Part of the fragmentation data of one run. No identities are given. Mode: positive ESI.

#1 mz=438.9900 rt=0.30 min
vs [70-100%]: 403.008
s [30-70%]: 80.948; 82.945
m [10-30%]: 196.865; 359.044; 381.021
w [0-10%]: 62.982; 122.081; 140.904; 144.064; 198.862; 199.991; 200.859; 255.034; 256.821; 258.817; 260.816; 269.048; 287.059; 323.021; 404.011

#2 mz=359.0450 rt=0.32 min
vs [70-100%]: 359.044
s [30-70%]: 269.048
m [10-30%]: 199.991; 287.059; 301.039
w [0-10%]: 62.982; 80.948; 82.945; 132.003; 134.019; 138.053; 144.063; 146.019; 160.035; 202.010; 204.025; 217.987; 219.984; 226.007; 243.033; 255.033; 257.049; 263.048; 270.051; 271.065; 313.031; 315.054; 339.039

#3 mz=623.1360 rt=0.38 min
vs [70-100%]: 331.045
s [30-70%]: 287.055
m [10-30%]: 225.056; 243.066; 305.066
w [0-10%]: 63.891; 114.115; 202.044; 261.078; 269.046; 393.175; 608.564

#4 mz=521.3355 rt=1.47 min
vs [70-100%]: 485.359
s [30-70%]: 102.091; 184.170
m [10-30%]: 486.366
w [0-10%]: 84.081; 123.117; 202.109; 212.219; 302.196; 385.270; 453.421

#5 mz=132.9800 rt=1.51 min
vs [70-100%]: 74.931
s [30-70%]: 86.097; 122.019
m [10-30%]: 72.937; 90.903; 90.948; 99.003; 113.964
w [0-10%]: 55.055; 56.965; 57.034; 69.070; 72.081; 73.065; 84.960; 87.100; 88.022; 89.002; 91.958; 92.900; 92.942; 92.949; 97.008; 98.008; 105.070; 108.914; 108.959; 115.957

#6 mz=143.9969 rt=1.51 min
vs [70-100%]: 84.960
m [10-30%]: 79.018; 88.023; 102.970; 120.981; 122.019
w [0-10%]: 56.965; 70.013; 85.040; 97.008; 97.029; 99.044; 100.112; 120.024; 125.987; 143.997

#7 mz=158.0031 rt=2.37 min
vs [70-100%]: 125.003
s [30-70%]: 97.008; 106.992
m [10-30%]: 55.935; 74.931; 76.928; 128.951
w [0-10%]: 56.965; 72.937; 78.997; 88.968; 90.948; 107.950; 114.972; 115.957; 115.965; 120.024; 125.961; 130.008; 133.968; 135.945; 135.965; 146.961; 148.019; 151.979; 153.956; 158.003

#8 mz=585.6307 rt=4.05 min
vs [70-100%]: 256.300; 284.331
m [10-30%]: 285.334
w [0-10%]: 60.081; 257.303

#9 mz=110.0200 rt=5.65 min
vs [70-100%]: 87.004
m [10-30%]: 96.009
w [0-10%]: 69.045; 70.065; 72.937; 77.999; 86.007; 88.004; 90.948; 97.010

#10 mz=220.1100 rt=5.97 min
vs [70-100%]: 80.948
m [10-30%]: 220.108
w [0-10%]: 137.924; 141.057; 155.933; 177.115; 184.890; 202.097

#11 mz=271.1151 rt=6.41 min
vs [70-100%]: 271.115
w [0-10%]: 52.964; 90.873

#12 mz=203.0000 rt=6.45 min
vs [70-100%]: 162.043
m [10-30%]: 121.016; 139.027
w [0-10%]: 51.946; 129.147; 161.110; 167.043

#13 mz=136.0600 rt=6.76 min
vs [70-100%]: 136.062
w [0-10%]: 94.900

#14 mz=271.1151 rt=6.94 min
vs [70-100%]: 271.115
w [0-10%]: 225.110

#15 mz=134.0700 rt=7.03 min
vs [70-100%]: 90.001; 99.006
s [30-70%]: 91.001; 134.071
m [10-30%]: 64.928; 71.030; 89.002; 100.006; 119.957
w [0-10%]: 57.963; 59.914; 61.954; 87.983; 98.007; 101.011; 102.010; 108.011; 117.960; 120.966; 121.957; 123.964

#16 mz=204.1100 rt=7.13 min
vs [70-100%]: 162.043
s [30-70%]: 204.111
m [10-30%]: 139.027; 162.103
w [0-10%]: 90.977; 121.016; 121.076; 138.055; 158.885; 163.047; 163.087; 164.083; 187.099

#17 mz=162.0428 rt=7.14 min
vs [70-100%]: 121.016; 139.027; 162.043
w [0-10%]: 79.021; 90.977; 95.060; 98.000; 120.080; 121.076; 122.000; 122.072; 122.084; 123.079; 124.846; 135.092; 140.031; 140.082

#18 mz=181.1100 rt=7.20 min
vs [70-100%]: 116.972; 139.988
m [10-30%]: 140.996
w [0-10%]: 57.935; 59.061; 82.066; 97.076; 98.961; 117.980; 121.077; 122.071; 123.056; 125.973; 126.067; 135.092; 136.088; 138.093; 138.103; 139.087; 139.098; 139.123; 140.069; 140.083; 148.962; 163.087; 163.098; 164.082; 181.110

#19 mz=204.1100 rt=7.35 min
vs [70-100%]: 162.043; 204.111
s [30-70%]: 162.103
m [10-30%]: 90.977
w [0-10%]: 89.977; 121.016; 121.077; 139.028; 143.057; 145.076; 162.908; 162.999; 163.087; 163.098; 186.103; 187.097; 187.124; 195.112

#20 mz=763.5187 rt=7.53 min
vs [70-100%]: 101.071
s [30-70%]: 59.061
m [10-30%]: 60.045

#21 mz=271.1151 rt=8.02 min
vs [70-100%]: 271.115
w [0-10%]: 58.931; 64.967; 90.977; 99.964; 135.003; 162.998; 225.109; 230.140

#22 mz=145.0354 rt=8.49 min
vs [70-100%]: 84.960
s [30-70%]: 121.966; 122.019
m [10-30%]: 102.970; 120.981
w [0-10%]: 56.965; 62.929; 85.029; 85.040; 85.963; 86.956; 97.008; 97.029; 99.044; 100.112; 103.956; 113.964; 116.972; 118.968; 125.987; 127.039; 138.991

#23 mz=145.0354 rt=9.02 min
vs [70-100%]: 84.960
s [30-70%]: 122.019
m [10-30%]: 99.044; 102.970; 120.981
w [0-10%]: 56.965; 69.034; 71.049; 81.034; 85.029; 85.040; 85.963; 86.956; 97.008; 97.028; 100.112; 116.972; 118.967; 121.966; 125.987; 127.039

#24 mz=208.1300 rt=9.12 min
vs [70-100%]: 84.960; 149.060
s [30-70%]: 143.997; 208.134
m [10-30%]: 102.971; 125.986
w [0-10%]: 56.965; 58.066; 68.953; 74.023; 80.948; 120.981; 149.940; 150.065; 184.910; 185.929; 203.939

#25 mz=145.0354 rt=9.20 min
vs [70-100%]: 84.960
s [30-70%]: 122.019
m [10-30%]: 102.970; 120.981
w [0-10%]: 56.965; 69.034; 71.050; 85.029; 85.040; 85.963; 97.008; 97.028; 99.044; 100.112; 104.009; 118.968; 121.966; 125.986; 127.039

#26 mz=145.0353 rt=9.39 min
vs [70-100%]: 84.960
s [30-70%]: 122.019
m [10-30%]: 102.970; 120.981
w [0-10%]: 56.965; 69.034; 71.049; 85.029; 85.963; 97.008; 97.028; 99.044; 100.112; 104.009; 118.967; 121.966; 127.039; 138.992

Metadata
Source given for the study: environmental samples
Instrument: Q Exactive
Preparation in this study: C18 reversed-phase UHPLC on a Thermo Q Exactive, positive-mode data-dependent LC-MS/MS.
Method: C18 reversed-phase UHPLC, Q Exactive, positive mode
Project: EMP 500 Metabolomics
